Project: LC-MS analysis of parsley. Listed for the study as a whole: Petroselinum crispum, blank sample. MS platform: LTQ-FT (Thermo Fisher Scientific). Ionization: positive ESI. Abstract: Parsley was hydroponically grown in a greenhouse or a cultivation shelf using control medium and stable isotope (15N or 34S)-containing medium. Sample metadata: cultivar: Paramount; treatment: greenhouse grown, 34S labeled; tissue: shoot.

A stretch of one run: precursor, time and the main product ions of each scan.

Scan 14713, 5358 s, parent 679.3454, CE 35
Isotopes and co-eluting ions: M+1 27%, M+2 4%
#mz	INTENSITY
320.9510	0.145
375.3773	0.206
405.1145	0.139
444.2827	0.176
445.2549	0.191
450.3448	0.200
457.3554	0.155
507.2786	0.415
508.7128	0.121
512.7336	0.118
513.3409	0.135
521.1618	0.119
529.5619	0.120
537.3525	0.233
563.0537	0.149
585.5856	0.376
593.7459	0.118
618.9405	0.238
647.4666	0.119
651.4918	0.277
660.5982	0.368
661.4131	1.000

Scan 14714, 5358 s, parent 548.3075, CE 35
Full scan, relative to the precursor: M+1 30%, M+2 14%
#mz	INTENSITY
440.9813	1.000
486.3490	0.042
487.3679	0.056
529.3246	0.099
530.3168	0.179
531.1950	0.038

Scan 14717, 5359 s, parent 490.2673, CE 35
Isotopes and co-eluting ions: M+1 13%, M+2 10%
#mz	INTENSITY
149.0880	0.045
164.8021	0.122
221.1499	0.042
237.0934	0.189
240.1642	0.050
251.0251	0.052
252.8450	0.122
313.2762	0.080
325.0706	0.046
347.7175	0.038
365.1831	0.101
380.9280	0.309
382.4263	0.364
383.0995	1.000
403.4566	0.039
412.6758	0.051
428.7804	0.055
432.8588	0.036
454.3042	0.188
455.1602	0.075
472.3883	0.587
473.1766	0.173

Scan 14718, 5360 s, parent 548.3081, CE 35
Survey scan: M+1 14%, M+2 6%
#mz	INTENSITY
407.4081	0.048
441.1028	1.000
486.3324	0.038
529.2823	0.118
530.2600	0.130
530.9940	0.038

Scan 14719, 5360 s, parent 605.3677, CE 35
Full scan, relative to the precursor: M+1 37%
#mz	INTENSITY
209.1449	0.108
221.1813	0.087
225.0573	0.079
227.1772	0.081
229.1182	0.159
257.1951	0.101
271.2318	0.167
281.2780	0.177
299.0251	0.186
307.2307	0.123
323.2566	0.168
325.1969	0.116
341.3206	0.394
359.3210	0.367
361.2820	0.081
415.4586	0.235
433.3154	0.222
517.3726	0.083
519.4041	0.087
531.3114	0.145
569.4179	0.481
587.4423	1.000

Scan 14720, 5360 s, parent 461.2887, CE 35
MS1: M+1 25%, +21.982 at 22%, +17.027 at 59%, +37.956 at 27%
#mz	INTENSITY
154.9617	0.111
159.1193	0.068
187.1217	0.055
193.0447	0.110
207.0029	0.116
213.2241	0.079
249.2990	0.110
261.2045	0.151
271.0677	0.106
279.1909	0.523
297.1608	0.329
329.0525	0.068
351.3386	0.293
362.3438	0.059
363.3079	0.245
369.2500	0.573
387.2828	0.102
401.2239	0.079
415.3982	0.055
425.3311	0.081
442.5074	0.099
443.3595	1.000

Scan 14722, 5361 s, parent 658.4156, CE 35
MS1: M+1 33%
#mz	INTENSITY
229.1538	0.034
307.3177	0.111
443.3369	0.106
461.3088	1.000
479.2963	0.132
605.4095	0.359
622.9402	0.058

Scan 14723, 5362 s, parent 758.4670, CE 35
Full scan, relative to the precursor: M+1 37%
#mz	INTENSITY
281.2836	0.039
290.9797	0.037
306.9337	0.079
363.2001	0.037
369.1874	0.041
443.3711	0.125
461.3914	1.000
465.2598	0.433
466.2838	0.480
479.5036	0.072
493.5125	0.060
511.4009	0.283
529.4477	0.309
533.2856	0.572
534.2798	0.646
535.0836	0.033
543.2994	0.109
547.3349	0.082
561.5054	0.093
605.4473	0.088
722.4794	0.047
740.4814	0.066

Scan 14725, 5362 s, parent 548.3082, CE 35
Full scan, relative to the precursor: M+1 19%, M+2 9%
#mz	INTENSITY
235.0613	0.036
440.9927	1.000
486.4152	0.030
487.3760	0.053
529.2544	0.060
529.9930	0.042
530.6704	0.123

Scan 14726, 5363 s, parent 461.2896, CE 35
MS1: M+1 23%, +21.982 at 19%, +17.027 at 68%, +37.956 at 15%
#mz	INTENSITY
147.1395	0.142
193.0253	0.081
197.0461	0.072
207.1033	0.127
253.1438	0.073
261.1671	0.155
279.1645	0.766
289.1353	0.074
296.9914	0.731
323.1950	0.073
335.3463	0.102
345.2227	0.185
351.2731	0.420
363.2494	0.123
369.3417	0.478
377.3289	0.129
387.3773	0.253
405.4740	0.077
407.4087	0.081
420.3042	0.099
442.8463	0.254
443.4726	1.000

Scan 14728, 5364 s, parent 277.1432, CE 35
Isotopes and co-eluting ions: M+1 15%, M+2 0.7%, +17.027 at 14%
#mz	INTENSITY
82.9820	1.000
148.9162	0.032
167.0430	0.058
195.0553	0.148
221.1853	0.076
235.2850	0.257
241.1589	0.048
245.1848	0.043
249.1268	0.039
259.1805	0.106

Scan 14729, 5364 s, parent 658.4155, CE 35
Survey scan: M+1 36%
#mz	INTENSITY
229.1385	0.071
307.2554	0.068
443.3978	0.121
461.4349	1.000
479.4242	0.156
605.3764	0.396
623.3637	0.084
640.1944	0.040

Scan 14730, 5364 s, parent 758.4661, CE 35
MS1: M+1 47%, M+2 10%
#mz	INTENSITY
297.1869	0.034
307.3122	0.102
314.0461	0.039
367.1176	0.050
369.3712	0.067
377.2021	0.047
407.0798	0.048
438.1635	0.063
443.3173	0.106
461.4451	1.000
465.2992	0.477
466.3190	0.596
479.1731	0.094
511.4008	0.058
525.4000	0.073
529.4689	0.460
533.2800	0.571
534.3697	0.776
543.4330	0.112
547.3434	0.080
596.5751	0.121
605.3752	0.142

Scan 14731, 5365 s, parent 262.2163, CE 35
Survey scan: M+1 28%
#mz	INTENSITY
104.9329	0.519
121.9624	1.000

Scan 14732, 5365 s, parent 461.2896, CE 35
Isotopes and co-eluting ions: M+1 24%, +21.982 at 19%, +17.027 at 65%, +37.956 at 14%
#mz	INTENSITY
147.0458	0.137
164.9932	0.050
183.1639	0.068
192.9261	0.049
207.0963	0.075
243.2433	0.077
255.1044	0.050
279.2393	1.000
297.0414	0.934
313.1764	0.062
327.2661	0.056
333.2923	0.063
349.3338	0.075
351.2636	0.188
363.3008	0.151
369.3818	0.547
371.1630	0.050
387.3368	0.175
405.1649	0.101
407.4743	0.071
425.3487	0.073
443.3233	0.761

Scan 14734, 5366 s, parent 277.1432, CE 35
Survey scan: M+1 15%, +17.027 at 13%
#mz	INTENSITY
82.9737	1.000
133.1433	0.033
172.1515	0.032
195.1597	0.154
217.2412	0.031
235.1396	0.514
248.1968	0.056
258.1548	0.044
259.3244	0.224

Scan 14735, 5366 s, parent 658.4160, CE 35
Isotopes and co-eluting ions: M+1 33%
#mz	INTENSITY
229.0660	0.071
307.2975	0.066
443.3442	0.090
461.3901	1.000
479.3655	0.077
605.2686	0.454
622.7635	0.033
623.3690	0.059
640.2206	0.040

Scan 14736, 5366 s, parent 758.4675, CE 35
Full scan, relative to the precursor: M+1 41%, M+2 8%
#mz	INTENSITY
307.3542	0.120
315.3667	0.045
351.4207	0.049
369.3606	0.092
443.4946	0.063
461.3084	1.000
465.2483	0.757
466.3427	0.570
467.3188	0.087
479.4587	0.101
501.7253	0.045
511.5819	0.106
529.2949	0.353
533.2595	0.277
534.3536	0.476
543.5552	0.090
547.4886	0.134
561.1982	0.109
596.6511	0.046
605.3143	0.204
625.4307	0.049
740.4083	0.081

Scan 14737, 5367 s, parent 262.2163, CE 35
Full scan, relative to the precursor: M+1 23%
#mz	INTENSITY
104.9300	0.530
121.9532	1.000

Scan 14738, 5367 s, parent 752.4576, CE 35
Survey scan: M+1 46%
#mz	INTENSITY
265.0977	0.148
424.3364	0.129
473.2116	0.190
498.3345	0.109
509.5548	0.114
520.1472	0.270
541.5449	0.121
555.1328	0.100
556.9383	0.100
568.2866	0.099
570.2202	0.122
572.4140	0.192
589.8965	0.178
590.4997	1.000
629.4917	0.110
672.7088	0.155
692.3614	0.210
693.3248	0.099
698.9821	0.155
708.2258	0.167
717.1192	0.195
734.5159	0.140

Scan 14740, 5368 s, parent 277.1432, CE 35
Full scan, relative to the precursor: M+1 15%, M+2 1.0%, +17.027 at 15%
#mz	INTENSITY
82.9798	1.000
121.0688	0.037
148.9594	0.047
162.9945	0.071
195.1140	0.117
209.0066	0.040
219.0715	0.069
231.2615	0.056
233.2111	0.043
235.1951	0.476
241.2292	0.041
249.2741	0.078

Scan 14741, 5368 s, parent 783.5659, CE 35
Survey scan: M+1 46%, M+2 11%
#mz	INTENSITY
234.1191	0.257
368.4468	0.244
369.1371	0.271
375.3925	0.184
472.8286	0.229
493.4841	0.252
499.4077	0.194
503.3416	1.000
521.2254	0.862
523.1080	0.309
535.4890	0.201
571.0139	0.374
603.5363	0.439
651.9593	0.472
663.2257	0.295
667.6143	0.265
695.5300	0.227
705.4090	0.461
707.4957	0.179
709.2216	0.313
737.6894	0.406
765.4456	0.751

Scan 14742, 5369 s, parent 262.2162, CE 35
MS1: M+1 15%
#mz	INTENSITY
105.0410	0.546
121.9867	1.000

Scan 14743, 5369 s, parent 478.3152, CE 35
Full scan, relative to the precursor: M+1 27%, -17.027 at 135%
#mz	INTENSITY
182.9893	0.552
190.8452	0.311
215.0037	0.325
287.1549	0.494
312.0267	0.321
337.6831	0.173
365.4336	0.183
388.1848	0.245
391.7971	0.463
393.4506	0.446
397.2916	0.235
398.7621	0.282
401.4807	0.236
404.7207	0.646
422.3611	0.286
429.4212	0.249
444.3792	0.223
447.0937	0.211
449.0969	0.408
460.4675	0.982
461.3692	1.000
463.1092	0.182

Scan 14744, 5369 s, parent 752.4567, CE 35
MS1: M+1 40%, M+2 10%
#mz	INTENSITY
348.0144	0.087
353.2432	0.166
355.3162	0.126
417.3115	0.075
424.3152	0.095
446.2360	0.110
468.4794	0.086
567.3447	0.083
572.2766	0.090
577.8593	0.151
590.3616	1.000
600.2327	0.124
610.7529	0.103
620.0552	0.153
634.4957	0.071
658.5765	0.107
683.2848	0.161
686.5842	0.099
692.8054	0.079
694.4106	0.091
716.6077	0.308
734.6551	0.350

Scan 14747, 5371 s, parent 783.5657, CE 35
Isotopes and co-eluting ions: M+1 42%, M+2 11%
#mz	INTENSITY
403.2953	0.401
461.5302	0.169
467.0546	0.141
479.3156	0.247
491.4191	0.188
503.3788	1.000
517.4753	0.329
521.2083	0.400
529.5524	0.229
535.4766	0.146
581.1707	0.292
592.2899	0.288
606.7480	0.162
611.3564	0.193
621.5394	0.259
707.8041	0.325
713.5794	0.224
723.4847	0.141
737.7234	0.266
753.3234	0.239
765.3448	0.427
772.9649	0.169

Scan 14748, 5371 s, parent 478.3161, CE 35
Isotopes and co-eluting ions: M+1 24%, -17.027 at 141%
#mz	INTENSITY
141.0019	0.069
189.0191	0.123
234.1875	0.138
251.1865	0.129
282.9739	0.089
284.1941	0.059
303.2477	0.095
314.1676	0.060
326.9106	0.074
337.2897	0.092
380.3520	0.088
386.3862	0.142
392.4274	0.070
396.3497	0.083
418.4279	0.094
421.8268	0.074
424.0585	0.162
429.0957	0.068
442.3875	0.059
443.3665	0.143
460.3807	1.000
461.2061	0.149

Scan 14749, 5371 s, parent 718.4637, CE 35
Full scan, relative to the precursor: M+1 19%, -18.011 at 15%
#mz	INTENSITY
241.2937	0.471
249.0882	0.371
270.2100	0.388
332.1242	0.782
333.2774	0.591
395.4085	0.369
413.4631	0.489
454.8046	0.371
468.5654	0.388
475.4446	0.826
476.2252	0.524
491.2875	0.538
556.5585	0.451
583.2886	0.736
592.2287	0.620
614.6666	0.584
620.4794	0.459
636.3840	0.363
658.7994	0.381
664.3516	0.704
677.1207	0.594
700.5092	1.000

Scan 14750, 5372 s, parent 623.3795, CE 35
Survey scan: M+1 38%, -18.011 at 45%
#mz	INTENSITY
180.9231	0.094
220.9718	0.098
289.0255	0.098
326.9899	0.101
361.2609	0.123
371.2670	0.345
435.0715	0.105
457.6879	0.104
461.4135	0.134
465.2000	0.188
477.5018	0.123
479.1958	0.126
501.7682	0.107
511.1569	0.192
536.8047	0.106
549.3623	0.137
563.3850	0.251
565.3123	0.103
567.2548	0.213
577.2339	0.091
586.9977	0.192
605.3639	1.000

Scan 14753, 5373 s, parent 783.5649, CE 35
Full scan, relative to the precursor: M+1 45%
#mz	INTENSITY
341.2772	0.308
433.3400	0.123
443.4826	0.113
455.1749	0.102
503.3027	0.174
505.4894	0.195
521.0601	0.197
521.6614	0.124
526.6276	0.108
543.3619	0.143
555.3738	0.140
561.3769	0.202
593.2691	0.144
611.4117	0.150
623.5322	0.122
654.8027	0.127
677.7590	0.176
680.2117	0.113
692.8231	0.149
709.1000	0.147
748.2250	0.129
765.5607	1.000

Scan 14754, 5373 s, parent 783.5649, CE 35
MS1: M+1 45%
#mz	INTENSITY
275.9516	0.226
383.3215	0.461
405.2568	0.507
426.0311	0.393
441.1600	0.215
475.3137	0.335
503.1288	0.271
504.0491	0.249
507.4794	0.236
520.6689	0.292
522.2763	0.451
575.4150	0.385
592.2728	0.226
622.3282	1.000
640.7288	0.203
643.5161	0.344
679.1442	0.225
728.4980	0.506
733.0574	0.202
748.2103	0.336
765.1043	0.278
766.1475	0.898

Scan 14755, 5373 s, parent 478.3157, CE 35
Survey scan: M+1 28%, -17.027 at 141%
#mz	INTENSITY
169.0377	0.180
170.1882	0.157
171.8229	0.216
181.2188	0.179
239.1923	0.370
255.1010	0.188
286.8220	0.215
296.2674	0.229
320.2462	0.231
351.2739	0.200
359.9014	0.196
364.3297	0.166
369.3503	0.313
411.1492	0.274
414.1809	0.337
418.3855	0.654
420.2564	0.455
422.1747	0.181
432.3662	0.238
433.4427	0.228
460.4831	1.000
461.1007	0.567

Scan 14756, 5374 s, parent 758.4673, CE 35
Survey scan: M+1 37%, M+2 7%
#mz	INTENSITY
229.1349	0.137
282.2595	0.130
285.0861	0.113
295.1990	0.176
343.1084	0.102
444.4182	0.237
461.3583	0.645
462.4202	1.000
465.4558	0.360
467.4424	0.248
485.2399	0.098
499.7018	0.117
529.3057	0.132
530.2758	0.330
533.8094	0.277
534.8068	0.154
541.2241	0.191
543.3646	0.147
548.2440	0.264
589.1448	0.146
699.5627	0.112
706.1704	0.241

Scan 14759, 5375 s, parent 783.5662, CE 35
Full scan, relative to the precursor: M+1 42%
#mz	INTENSITY
300.0378	0.245
397.1069	0.251
443.1675	0.170
450.2463	0.268
502.2170	0.191
503.4288	0.234
504.4404	0.718
515.3634	0.188
522.3924	0.438
551.4628	0.273
589.5267	0.277
616.7033	0.191
622.5068	1.000
654.3568	0.391
681.4338	0.222
685.4686	0.198
687.3464	0.244
699.0055	0.179
740.8893	0.431
757.1445	0.224
766.4164	0.667
767.4368	0.382

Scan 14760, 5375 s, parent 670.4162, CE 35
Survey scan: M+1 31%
#mz	INTENSITY
196.0424	0.117
311.1283	0.160
363.3976	0.163
381.8958	0.104
419.2227	0.112
427.6536	0.181
438.3234	0.129
442.3904	0.188
472.4416	0.108
473.5359	1.000
490.6542	0.133
504.8544	0.113
540.1526	0.180
544.2834	0.104
595.0745	0.210
607.0608	0.112
617.2303	0.255
634.6019	0.613
635.3189	0.419
651.3036	0.208
652.7729	0.494
653.4669	0.138

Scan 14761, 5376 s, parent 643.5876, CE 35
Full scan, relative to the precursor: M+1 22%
#mz	INTENSITY
253.1820	0.200
280.9066	0.251
293.2779	0.164
307.9420	0.234
323.3569	0.277
369.9437	0.276
394.9485	0.244
406.3652	0.201
411.4132	0.184
423.3562	0.209
465.3307	0.184
477.4576	0.259
483.4172	0.251
490.8165	0.381
495.1397	0.391
525.3123	0.166
533.3973	0.399
548.2583	0.218
586.3498	0.257
611.4373	0.217
613.4172	0.277
625.3481	1.000

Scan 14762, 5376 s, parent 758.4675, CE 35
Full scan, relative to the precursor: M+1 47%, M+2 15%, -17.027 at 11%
#mz	INTENSITY
227.0513	0.117
308.3709	0.138
353.2206	0.097
419.4765	0.094
459.2758	0.115
461.3120	0.542
462.3381	1.000
465.2976	0.139
466.0701	0.120
467.2664	0.247
469.2812	0.132
483.3029	0.112
512.4229	0.114
530.7266	0.210
548.3296	0.237
588.5102	0.103
606.4538	0.229
624.5540	0.099
685.3384	0.112
722.1468	0.168
740.7236	0.313
741.4025	0.190

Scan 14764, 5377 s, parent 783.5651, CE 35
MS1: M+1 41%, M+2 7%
#mz	INTENSITY
335.1524	0.200
428.4841	0.262
464.6580	0.269
492.3611	0.228
493.9780	0.238
498.0632	0.245
504.4803	0.299
507.2435	0.168
542.1531	0.200
578.5289	0.316
617.8794	0.177
622.2613	0.874
628.3524	0.156
666.6136	0.298
681.3874	0.159
686.8146	0.167
710.3593	0.223
724.3124	0.165
727.5757	0.203
728.5493	0.186
730.0905	0.882
766.9062	1.000

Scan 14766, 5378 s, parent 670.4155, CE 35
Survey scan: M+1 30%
#mz	INTENSITY
241.1258	0.147
243.2151	0.052
265.3318	0.088
305.2234	0.079
379.4296	0.049
435.4227	0.069
455.2679	0.056
473.2717	1.000
490.7189	0.186
491.4125	0.163
501.0203	0.064
504.8369	0.076
554.3325	0.074
574.2567	0.079
584.6107	0.049
603.5431	0.049
617.5147	0.128
626.2097	0.054
634.5182	0.408
635.1977	0.064
651.9380	0.073
652.6424	0.176

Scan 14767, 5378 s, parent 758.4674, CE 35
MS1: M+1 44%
#mz	INTENSITY
281.2398	0.102
308.3651	0.190
422.3823	0.127
461.6767	0.369
462.4994	1.000
465.6668	0.095
466.4117	0.136
505.2995	0.105
512.5062	0.285
525.4522	0.116
529.3464	0.105
530.5479	0.236
552.8576	0.090
562.5029	0.098
569.4396	0.118
587.8636	0.161
597.3873	0.136
643.4560	0.089
675.5928	0.091
697.4113	0.109
712.9933	0.111
741.3381	0.250

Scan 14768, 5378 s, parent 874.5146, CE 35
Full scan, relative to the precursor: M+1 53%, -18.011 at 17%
#mz	INTENSITY
279.2324	0.240
296.9746	0.150
401.2619	0.213
461.4113	0.176
462.3806	0.239
515.6130	0.394
544.0405	0.381
550.6088	0.209
593.3044	0.146
594.2926	0.356
643.5743	0.280
681.4355	0.320
693.3376	0.199
708.5341	0.315
739.9797	0.410
802.4041	0.213
814.6924	0.330
828.7758	0.182
829.8671	0.252
830.7670	0.357
842.3851	0.185
856.2504	1.000

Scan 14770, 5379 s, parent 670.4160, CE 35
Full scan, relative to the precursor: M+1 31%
#mz	INTENSITY
394.4134	0.125
419.5024	0.154
426.1995	0.077
455.8932	0.080
473.2507	1.000
480.7239	0.070
500.1799	0.073
540.5275	0.126
556.6205	0.145
558.0173	0.100
571.9203	0.133
581.4243	0.074
595.2087	0.094
603.1260	0.099
612.7397	0.080
614.6450	0.076
624.2192	0.079
634.4581	0.272
635.2558	0.095
641.9496	0.070
652.1226	0.214
652.9879	0.260

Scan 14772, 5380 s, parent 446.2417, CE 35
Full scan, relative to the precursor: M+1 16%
#mz	INTENSITY
288.1579	0.079
293.8521	0.061
296.2307	0.088
301.1452	0.052
315.2202	0.081
342.2425	0.053
362.7859	0.093
379.2570	0.071
383.3439	0.112
394.7534	0.054
396.7367	0.139
398.3150	0.080
400.1866	0.074
403.7594	0.063
410.4624	0.133
411.2088	0.054
415.1577	0.127
427.4519	0.131
428.3643	1.000
429.2162	0.256
430.1119	0.061
437.4574	0.182

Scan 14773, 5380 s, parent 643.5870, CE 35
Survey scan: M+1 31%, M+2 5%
#mz	INTENSITY
193.0493	0.334
257.1398	0.246
324.3249	0.351
337.1868	0.337
349.3841	0.324
354.8745	0.420
395.2449	0.472
411.3452	0.416
441.3306	0.330
491.3869	0.275
513.1210	0.544
515.1239	0.225
565.3995	0.466
571.2487	0.229
583.3451	0.417
593.2706	0.947
597.2701	0.253
607.2258	0.386
607.8637	0.354
613.3024	0.235
625.1461	1.000
626.1470	0.507

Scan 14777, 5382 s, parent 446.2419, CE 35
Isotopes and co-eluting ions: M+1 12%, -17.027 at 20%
#mz	INTENSITY
133.0982	0.047
142.1150	0.044
179.1885	0.056
280.1025	0.057
288.7735	0.047
296.3602	0.045
304.2004	0.036
337.9478	0.052
339.0018	0.148
342.1663	0.049
353.2580	0.074
371.8000	0.072
379.1033	0.102
383.1483	0.036
384.3687	0.047
389.8116	0.038
396.3471	0.053
397.2050	0.046
410.2157	0.111
411.1877	0.049
428.3968	1.000
429.2756	0.241

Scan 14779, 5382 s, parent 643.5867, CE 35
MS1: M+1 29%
#mz	INTENSITY
251.1789	0.180
343.0499	0.192
383.3218	0.227
391.2024	0.271
431.9545	0.204
463.6551	0.434
476.2448	0.429
509.0167	0.210
534.4062	0.193
537.5874	0.208
539.6716	0.196
543.0469	0.201
553.0140	0.755
556.8763	0.192
564.7647	0.495
580.3076	0.219
583.2079	0.357
598.3301	0.236
607.6884	1.000
609.2831	0.332
625.3829	0.631
626.7106	0.366

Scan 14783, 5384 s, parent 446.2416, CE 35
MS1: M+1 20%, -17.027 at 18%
#mz	INTENSITY
203.1973	0.064
210.8405	0.031
253.2159	0.048
311.0845	0.065
323.2721	0.032
328.1300	0.031
339.0889	0.161
354.3296	0.147
357.2203	0.040
373.4048	0.032
378.9111	0.040
379.9452	0.052
397.0681	0.045
410.7134	0.110
428.5226	1.000

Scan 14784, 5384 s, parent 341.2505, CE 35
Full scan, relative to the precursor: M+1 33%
#mz	INTENSITY
305.3533	0.038
323.2138	1.000

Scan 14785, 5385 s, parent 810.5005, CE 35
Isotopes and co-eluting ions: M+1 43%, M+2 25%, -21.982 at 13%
#mz	INTENSITY
294.1103	0.264
328.0070	0.869
351.3459	0.382
452.4376	0.381
471.2805	0.244
497.1614	0.244
579.3083	0.386
613.7271	0.346
615.5945	0.428
720.6844	0.387
743.2230	0.244
752.3015	0.303
753.2555	0.262
757.4276	1.000
774.2448	0.423
791.7618	0.709
792.9869	0.852

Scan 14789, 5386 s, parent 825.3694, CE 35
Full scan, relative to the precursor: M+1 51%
#mz	INTENSITY
271.0482	1.000
403.0352	0.039
675.2670	0.090
693.2834	0.653

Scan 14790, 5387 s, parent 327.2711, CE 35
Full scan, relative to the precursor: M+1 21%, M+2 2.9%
#mz	INTENSITY
229.1493	0.040
249.1537	0.042
250.8539	0.073
252.8951	0.219
255.2399	0.052
269.2778	0.034
271.0389	0.033
283.2212	0.104
287.7251	0.050
297.2341	0.108
311.2011	1.000
312.0930	0.038

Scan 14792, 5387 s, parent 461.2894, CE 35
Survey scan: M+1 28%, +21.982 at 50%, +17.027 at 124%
#mz	INTENSITY
147.1149	0.223
190.9461	0.118
193.0162	0.354
207.0395	0.128
255.0898	0.101
271.1909	0.233
279.0393	0.641
297.0849	0.590
309.2934	0.107
328.9950	0.339
351.2774	0.371
369.2958	0.632
371.3730	0.129
387.1786	0.119
389.3369	0.112
401.2996	0.130
403.2596	0.147
417.1745	0.177
425.6728	0.108
443.3407	1.000
445.2119	0.113
451.7190	0.093

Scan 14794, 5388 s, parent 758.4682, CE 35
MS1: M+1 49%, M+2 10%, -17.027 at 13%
#mz	INTENSITY
297.2711	0.070
307.3207	0.113
368.8781	0.040
375.4644	0.045
419.4557	0.047
421.3425	0.050
461.3360	1.000
479.3528	0.179
511.3275	0.113
525.5151	0.051
529.4877	0.359
534.3893	0.044
543.5043	0.129
547.1913	0.150
554.6628	0.047
560.9672	0.044
561.6339	0.050
596.3887	0.070
605.4562	0.229
628.0748	0.044
650.6195	0.057
740.2166	0.086

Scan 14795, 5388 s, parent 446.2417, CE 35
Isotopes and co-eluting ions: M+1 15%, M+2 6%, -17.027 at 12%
#mz	INTENSITY
224.7480	0.079
247.2549	0.111
271.2928	0.119
288.6975	0.155
313.2251	0.145
324.9734	0.123
338.9238	0.141
340.0354	0.398
341.8134	0.087
347.2531	0.115
355.2929	0.291
357.3731	0.091
361.4181	0.119
363.2912	0.145
375.9442	0.131
378.2712	0.111
385.3910	0.084
389.4714	0.098
403.2129	0.109
411.3995	0.108
429.4444	1.000
430.8918	0.554

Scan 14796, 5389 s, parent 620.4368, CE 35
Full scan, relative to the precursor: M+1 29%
#mz	INTENSITY
279.1065	0.030
487.7757	0.030
491.3315	0.073
515.4774	0.051
552.8420	0.040
602.6919	0.356
603.3890	1.000

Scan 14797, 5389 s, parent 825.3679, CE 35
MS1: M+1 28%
#mz	INTENSITY
271.0842	1.000
313.0559	0.038
675.4786	0.031
693.2500	0.676

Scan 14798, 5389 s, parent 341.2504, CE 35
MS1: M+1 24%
#mz	INTENSITY
121.0218	0.035
177.1396	0.040
305.0176	0.030
323.2276	1.000

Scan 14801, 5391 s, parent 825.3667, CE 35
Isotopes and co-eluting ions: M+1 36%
#mz	INTENSITY
271.1609	1.000
313.0500	0.103
403.1397	0.040
675.3687	0.065
692.6909	0.040
693.3156	0.578

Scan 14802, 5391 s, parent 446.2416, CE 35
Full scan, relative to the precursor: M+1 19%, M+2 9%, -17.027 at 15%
#mz	INTENSITY
174.7959	0.075
180.0429	0.104
181.1607	0.075
221.0055	0.088
231.2344	0.078
235.1774	0.120
249.2885	0.087
256.9697	0.105
339.0194	0.198
340.1080	0.168
344.8044	0.087
355.2187	0.099
359.2493	0.095
373.2570	0.131
389.4189	0.222
400.0872	0.091
401.3475	0.084
403.4629	0.145
411.4942	0.116
429.1877	1.000
429.9083	0.452
431.1239	0.460

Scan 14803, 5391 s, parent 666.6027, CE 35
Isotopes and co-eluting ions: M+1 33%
#mz	INTENSITY
251.1337	0.080
267.2547	0.069
301.0499	0.074
311.2197	0.154
390.2269	0.066
415.6879	0.135
416.3374	0.066
421.3506	0.125
449.3091	0.152
453.4086	0.075
480.1677	0.121
519.3106	0.072
535.0966	0.143
546.8504	0.115
604.5950	0.177
606.6901	0.101
619.7151	0.152
627.5416	0.066
630.5580	0.087
633.3663	0.149
648.4243	1.000
649.2336	0.372

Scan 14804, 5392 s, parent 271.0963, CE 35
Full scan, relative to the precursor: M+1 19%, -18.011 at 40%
#mz	INTENSITY
203.0745	1.000
215.1674	0.035
253.1222	0.036

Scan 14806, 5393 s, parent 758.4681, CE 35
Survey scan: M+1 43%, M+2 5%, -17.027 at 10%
#mz	INTENSITY
229.2512	0.047
233.1895	0.037
281.1116	0.035
307.1671	0.081
353.2111	0.054
361.3960	0.039
363.1954	0.042
369.2368	0.047
377.3681	0.055
443.3337	0.103
461.4154	1.000
479.4180	0.233
511.5167	0.169
525.3336	0.049
529.2918	0.389
543.3826	0.107
547.3516	0.216
548.3229	0.057
605.3815	0.135
713.7436	0.038
739.5246	0.080
740.3891	0.092

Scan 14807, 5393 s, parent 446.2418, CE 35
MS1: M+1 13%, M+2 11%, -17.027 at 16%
#mz	INTENSITY
156.9640	0.057
163.1275	0.050
257.1401	0.043
270.1508	0.042
285.2227	0.078
287.1899	0.060
303.1909	0.062
338.9129	0.048
339.6658	0.100
345.3224	0.076
353.2648	0.075
364.9680	0.078
368.0567	0.127
368.9923	0.075
384.4167	0.136
385.3243	0.110
391.3454	0.109
401.2560	0.128
415.7068	0.052
419.4579	0.044
429.4554	1.000
430.9149	0.242
